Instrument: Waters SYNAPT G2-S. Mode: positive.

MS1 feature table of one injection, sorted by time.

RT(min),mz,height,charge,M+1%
1.70,283.112,1.1e3,-,-
1.70,207.138,8.3e2,-,-
1.72,271.060,5.2e3,-,-
1.72,130.050,5.1e3,-,-
1.72,401.180,2.1e3,-,-
1.72,138.055,1.7e3,-,-
1.72,239.089,1.3e3,-,-
1.72,230.102,1.3e3,-,-
1.73,133.086,4.8e3,-,-
1.73,401.238,4.6e3,-,-
1.73,181.086,4.1e3,-,-
1.73,362.217,4.0e3,-,-
1.73,449.108,4.0e3,-,-
1.73,241.107,3.4e3,-,-
1.73,177.112,3.3e3,-,-
1.73,159.029,2.9e3,-,-
1.73,220.063,2.5e3,-,-
1.73,167.071,2.3e3,-,-
1.73,254.149,1.3e3,-,-
1.73,212.128,1.1e3,-,-
1.75,121.065,3.8e3,-,-
1.75,164.036,3.3e3,-,-
1.75,208.061,2.6e3,-,-
1.75,317.120,2.3e3,-,-
1.75,223.109,1.9e3,-,-
1.75,213.112,1.2e3,-,-
1.75,139.076,7.2e2,-,-
1.75,103.055,7.1e2,-,-
1.75,240.087,6.7e2,-,-
1.75,233.118,6.2e2,-,-
1.77,146.060,5.8e3,-,-
1.77,107.050,5.4e3,-,-
1.77,177.055,4.5e3,-,-
1.77,274.111,3.6e3,-,-
1.77,131.086,3.4e3,-,-
1.77,202.108,3.2e3,-,-
1.77,149.060,2.4e3,-,-
1.77,238.106,2.2e3,-,-
1.77,192.066,1.8e3,-,-
1.77,141.091,1.2e3,-,-
1.77,129.069,1.1e3,-,-
1.77,282.133,1.0e3,-,-
1.77,191.071,9.0e2,-,-
1.77,325.176,8.7e2,-,-
1.77,131.051,8.7e2,-,-
1.77,133.065,7.7e2,-,-
1.77,161.060,6.6e2,-,-
1.79,153.055,7.1e3,-,-
1.79,137.060,6.9e3,-,-
1.79,283.165,6.7e3,-,-
1.79,156.102,5.0e3,-,-
1.79,445.264,4.7e3,-,-
1.79,462.290,3.6e3,-,-
1.79,372.126,2.9e3,1,28
1.79,128.107,2.7e3,-,-
1.79,222.076,2.4e3,-,-
1.79,125.060,2.3e3,-,-
1.79,237.159,2.1e3,-,-
1.79,250.110,1.9e3,-,-
1.79,255.134,1.8e3,-,-
1.79,200.128,1.5e3,-,-
1.79,125.096,1.5e3,-,-
1.79,265.154,1.4e3,-,-
1.79,360.202,1.4e3,-,-
1.79,296.161,1.1e3,-,-
1.79,209.082,1.1e3,-,-
1.79,141.019,8.4e2,-,-
1.79,344.206,7.2e2,-,-
1.80,254.102,6.5e3,-,-
1.80,221.129,3.8e3,-,-
1.80,283.129,3.8e3,-,-
1.80,178.086,3.1e3,-,-
1.80,205.097,2.7e3,-,-
1.80,211.096,2.1e3,-,-
1.80,320.122,2.1e3,-,-
1.80,162.092,1.7e3,-,-
1.80,207.102,1.3e3,-,-
1.80,117.071,1.1e3,-,-
1.80,639.117,8.0e2,-,-
1.80,223.133,7.2e2,-,-
1.82,251.139,5.6e3,-,-
1.82,180.102,4.4e3,-,-
1.82,192.103,4.2e3,-,-
1.82,427.136,4.1e3,-,-
1.82,149.096,3.8e3,-,-
1.82,406.207,3.5e3,-,-
1.82,198.113,3.1e3,-,-
1.82,167.107,2.5e3,-,-
1.82,163.112,2.2e3,-,-
1.82,351.105,2.1e3,-,-
1.82,178.051,2.1e3,-,-
1.82,145.102,1.9e3,-,-
1.82,327.155,1.3e3,-,-
1.82,253.119,9.5e2,-,-
1.82,145.065,7.0e2,-,-
1.82,232.117,6.8e2,-,-
1.84,271.060,5.1e3,-,-
1.84,158.061,4.6e3,-,-
1.84,175.148,3.3e3,-,-
1.84,327.140,2.5e3,-,-
1.84,207.065,1.9e3,-,-
1.84,119.086,1.7e3,-,-
1.84,152.107,1.6e3,-,-
1.84,242.138,1.6e3,-,-
1.84,204.102,1.2e3,-,-
1.84,282.145,1.1e3,-,-
1.84,246.078,1.1e3,-,-
1.84,173.097,9.7e2,-,-
1.85,227.139,5.4e3,-,-
1.85,166.123,4.6e3,-,-
1.85,195.101,4.3e3,-,-
1.85,387.162,3.3e3,-,-
1.85,163.076,2.0e3,-,-
1.85,168.102,1.6e3,-,-
1.85,135.081,1.4e3,-,-
1.85,565.155,1.4e3,-,-
1.85,174.056,1.2e3,-,-
1.85,401.142,6.5e2,-,-
1.87,276.126,5.8e3,-,-
1.87,174.092,5.1e3,-,-
1.87,266.139,3.5e3,-,-
1.87,160.076,2.4e3,-,-
1.87,223.145,1.7e3,-,-
1.87,211.133,1.3e3,-,-
1.87,188.107,1.2e3,-,-
1.89,180.066,5.9e3,-,-
1.89,269.150,5.8e3,-,-
1.89,166.087,5.6e3,-,-
1.89,145.029,4.9e3,-,-
1.89,207.138,4.4e3,-,-
1.89,132.102,4.3e3,-,-
1.89,123.044,3.4e3,-,-
1.89,201.124,3.2e3,-,-
1.89,231.113,3.2e3,-,-
1.89,261.091,3.0e3,-,-
1.89,247.130,2.6e3,-,-
1.89,225.124,2.1e3,-,-
1.89,168.081,1.3e3,-,-
1.92,109.102,5.7e3,-,-
1.92,151.112,2.9e3,-,-
1.92,331.132,2.4e3,-,-
1.92,143.072,2.1e3,-,-
1.92,181.098,2.0e3,-,-
1.92,345.159,2.0e3,-,-
1.92,151.076,2.0e3,-,-
1.92,343.137,1.7e3,-,-
1.92,191.073,1.3e3,-,-
1.92,151.040,6.8e2,-,-
1.93,158.097,4.5e3,-,-
1.93,163.123,3.6e3,-,-
1.93,162.092,3.5e3,-,-
1.93,176.107,3.3e3,-,-
1.93,122.060,3.0e3,-,-
1.93,176.071,2.9e3,-,-
1.93,128.071,2.5e3,-,-
1.93,148.076,2.4e3,-,-
1.93,357.152,1.9e3,-,-
1.93,215.104,1.3e3,-,-
1.93,346.196,1.2e3,-,-
1.93,187.109,9.1e2,-,-
1.93,229.105,7.5e2,-,-
1.95,209.118,7.0e3,-,-
1.95,411.162,4.1e3,-,-
1.95,550.344,3.4e3,-,-
1.95,131.086,3.3e3,-,-
1.95,191.107,3.0e3,-,-
1.95,341.080,2.0e3,-,-
1.95,295.075,1.6e3,-,-
1.95,191.144,1.4e3,-,-
1.95,252.122,1.4e3,-,-
1.95,173.133,1.2e3,-,-
1.97,172.061,3.0e3,-,-
1.97,286.110,1.9e3,-,-
1.97,287.054,9.4e2,-,-
1.99,302.150,6.6e3,-,-
1.99,162.055,4.4e3,-,-
1.99,179.107,4.0e3,-,-
1.99,136.076,2.9e3,-,-
1.99,122.027,2.4e3,-,-
1.99,125.096,2.0e3,-,-
1.99,308.159,2.0e3,-,-
1.99,159.092,1.4e3,-,-
1.99,201.129,1.2e3,-,-
1.99,211.108,1.2e3,-,-
1.99,225.149,7.4e2,-,-
1.99,170.061,6.7e2,-,-
2.00,493.281,2.6e3,-,-
2.00,342.191,2.5e3,-,-
2.00,275.092,1.3e3,-,-
2.00,207.065,9.3e2,-,-
2.00,233.117,8.0e2,-,-
2.00,309.130,5.6e2,-,-
2.00,341.120,4.9e2,-,-
2.02,303.154,5.8e3,-,-
2.02,131.050,5.7e3,-,-
2.02,109.102,5.6e3,-,-
2.02,244.100,4.5e3,-,-
2.02,151.112,3.3e3,-,-
2.02,285.144,2.3e3,-,-
2.02,325.138,2.1e3,-,-
2.02,153.055,1.9e3,-,-
2.02,195.077,1.7e3,-,-
2.02,371.132,1.5e3,-,-
2.02,427.193,1.5e3,-,-
2.02,248.128,1.2e3,-,-
2.02,193.050,1.2e3,-,-
2.02,193.159,1.0e3,-,-
2.02,262.113,6.8e2,-,-
2.02,282.130,5.8e2,-,-
2.04,196.097,2.9e3,-,-
2.04,252.087,1.8e3,-,-
2.04,206.082,1.5e3,-,-
2.04,360.192,8.5e2,-,-
2.04,139.112,6.6e2,-,-
2.05,195.113,3.4e3,-,-
2.05,237.123,3.4e3,-,-
2.05,192.102,2.5e3,-,-
2.05,279.134,1.9e3,-,-
2.05,653.135,8.9e2,-,-
2.05,214.145,6.3e2,-,-
2.05,117.070,5.5e2,-,-
2.05,144.102,5.1e2,-,-
2.07,294.144,5.7e3,-,-
2.07,242.139,4.3e3,-,-
2.07,118.066,3.7e3,-,-
2.07,144.045,2.7e3,-,-
2.07,236.091,2.1e3,-,-
2.07,137.096,2.0e3,-,-
2.07,267.121,1.8e3,-,-
2.07,224.128,1.3e3,-,-
2.07,241.106,1.1e3,-,-
2.07,266.150,9.7e2,-,-
2.07,269.137,9.1e2,-,-
2.07,260.093,5.7e2,-,-
2.07,159.080,5.1e2,-,-
2.09,194.081,5.9e3,-,-
2.09,455.096,4.8e3,-,-
2.09,280.165,3.7e3,-,-
2.09,123.044,2.2e3,-,-
2.09,163.039,2.0e3,-,-
2.09,174.055,1.8e3,-,-
2.09,192.066,1.4e3,-,-
2.09,244.117,1.3e3,-,-
2.09,239.090,1.2e3,-,-
2.09,177.091,1.1e3,-,-
2.09,246.113,7.1e2,-,-
2.09,250.108,4.9e2,-,-
2.11,182.118,6.9e3,-,-
2.11,253.155,6.0e3,-,-
2.11,191.107,5.1e3,-,-
2.11,154.123,4.3e3,-,-
2.11,329.153,3.7e3,-,-
2.11,249.111,3.4e3,-,-
2.11,120.081,2.9e3,-,-
2.11,167.107,2.9e3,-,-
2.11,227.128,2.8e3,-,-
2.11,131.086,2.4e3,-,-
2.11,353.083,2.4e3,-,-
2.11,260.149,2.1e3,-,-
2.11,107.086,2.0e3,-,-
2.11,105.070,1.6e3,-,-
2.11,148.076,1.2e3,-,-
2.11,175.075,5.5e2,-,-
2.11,177.128,5.4e2,-,-
2.11,203.107,5.4e2,-,-
2.12,331.136,6.6e3,-,-
2.12,150.092,5.0e3,-,-
2.12,219.102,3.3e3,-,-
2.12,163.112,2.8e3,-,-
2.12,209.154,2.7e3,-,-
2.12,223.145,2.7e3,-,-
2.12,197.117,2.6e3,-,-
2.12,162.092,2.5e3,-,-
2.12,121.102,1.6e3,-,-
2.12,343.136,1.3e3,-,-
2.12,135.117,1.2e3,-,-
2.12,222.111,9.6e2,-,-
2.12,145.050,7.1e2,-,-
2.12,401.179,5.9e2,-,-
2.12,249.147,5.2e2,-,-
2.12,1083.245,5.0e2,-,-
2.12,261.124,4.1e2,-,-
2.14,225.160,4.9e3,-,-
2.14,170.097,2.9e3,-,-
2.14,279.170,2.4e3,-,-
2.14,425.178,2.3e3,-,-
2.14,168.102,2.1e3,-,-
2.14,161.096,1.1e3,-,-
2.14,207.065,9.0e2,-,-
2.14,385.186,5.9e2,-,-
2.14,346.223,5.2e2,-,-
2.14,155.071,4.8e2,-,-
2.14,403.199,4.2e2,-,-
2.16,234.149,3.6e3,-,-
2.16,423.198,3.5e3,-,-
2.16,211.144,2.4e3,-,-
2.16,399.164,5.5e2,-,-
2.16,273.127,4.6e2,-,-
2.19,592.297,4.9e3,1,34
2.19,147.044,4.8e3,-,-
2.19,287.092,3.4e3,-,-
2.19,147.081,1.2e3,-,-
2.19,463.255,9.3e2,-,-
2.19,159.117,8.4e2,-,-
2.19,267.133,6.8e2,-,-
2.19,161.132,3.2e2,-,-
2.20,438.238,6.8e3,-,-
2.20,192.102,6.4e3,-,-
2.20,279.134,5.3e3,-,-
2.20,134.097,3.0e3,-,-
2.20,291.101,2.8e3,-,-
2.20,245.095,2.5e3,-,-
2.20,205.122,9.4e2,-,-
2.20,225.148,8.9e2,-,-
2.20,423.162,7.2e2,-,-
2.20,273.076,7.1e2,-,-
2.20,247.132,5.4e2,-,-
2.20,233.119,5.1e2,-,-
2.20,205.086,5.1e2,-,-
2.20,143.107,4.2e2,-,-
2.22,165.091,4.6e3,-,-
2.22,380.171,3.7e3,-,-
2.22,252.121,3.2e3,-,-
2.22,238.144,3.1e3,-,-
2.22,141.091,2.7e3,-,-
2.22,152.107,2.4e3,-,-
2.22,123.081,2.1e3,-,-
2.22,193.086,1.8e3,-,-
2.22,170.118,1.4e3,-,-
2.22,155.107,1.3e3,-,-
2.22,189.112,1.2e3,-,-
2.22,175.112,1.2e3,-,-
2.22,387.126,9.9e2,-,-
2.22,171.101,8.9e2,-,-
2.22,265.106,8.3e2,-,-
2.22,223.133,8.3e2,-,-
2.22,201.126,6.9e2,-,-
2.22,171.116,4.3e2,-,-
2.24,133.102,3.6e3,-,-
2.24,193.122,3.0e3,-,-
2.24,211.133,2.5e3,-,-
2.24,345.153,1.7e3,-,-
2.24,684.212,1.6e3,-,-
2.24,147.117,1.4e3,-,-
2.24,181.050,1.2e3,-,-
2.24,371.131,1.1e3,-,-
2.24,365.117,9.3e2,-,-
2.24,211.096,6.8e2,-,-
2.24,210.112,3.1e2,-,-
2.25,250.144,3.7e3,-,-
2.25,373.148,2.6e3,-,-
2.25,297.167,2.0e3,-,-
2.25,223.095,1.8e3,-,-
2.25,221.154,7.9e2,-,-
2.25,254.139,7.7e2,-,-
2.27,351.137,3.4e3,-,-
2.27,184.097,2.8e3,-,-
2.27,197.117,2.1e3,-,-
2.27,344.207,1.7e3,-,-
2.27,148.040,1.6e3,-,-
2.27,118.065,1.5e3,-,-
2.27,267.139,1.2e3,-,-
2.27,207.101,1.1e3,-,-
2.27,160.076,1.1e3,-,-
2.27,153.090,1.1e3,-,-
2.27,263.089,9.0e2,-,-
2.27,237.123,8.9e2,-,-
2.27,174.092,7.0e2,-,-
2.27,349.124,6.1e2,-,-
2.27,280.097,3.8e2,-,-
2.29,266.139,6.5e3,-,-
2.29,121.029,5.6e3,-,-
2.29,327.202,4.6e3,-,-
2.29,357.152,2.4e3,-,-
2.29,274.108,1.9e3,-,-
2.29,330.227,1.8e3,-,-
2.29,191.107,1.6e3,-,-
2.29,253.119,1.5e3,-,-
2.29,316.122,1.3e3,-,-
2.29,221.076,1.2e3,-,-
2.29,165.128,1.2e3,-,-
2.29,227.164,9.3e2,-,-
2.29,285.076,9.1e2,-,-
2.29,283.166,7.6e2,-,-
2.29,280.116,7.5e2,-,-
2.29,270.172,4.5e2,-,-
2.29,132.081,4.4e2,-,-
2.29,245.154,4.1e2,-,-
2.31,503.121,2.8e3,-,-
2.31,181.122,2.7e3,-,-
2.31,360.147,2.0e3,-,-
2.31,103.055,1.4e3,-,-
2.31,249.111,1.4e3,-,-
2.31,139.075,9.7e2,-,-
2.31,253.155,8.6e2,-,-
2.31,342.137,7.2e2,-,-
2.31,222.112,5.1e2,-,-
2.32,328.211,3.0e3,-,-
2.32,149.060,1.1e3,-,-
2.32,242.139,9.1e2,-,-
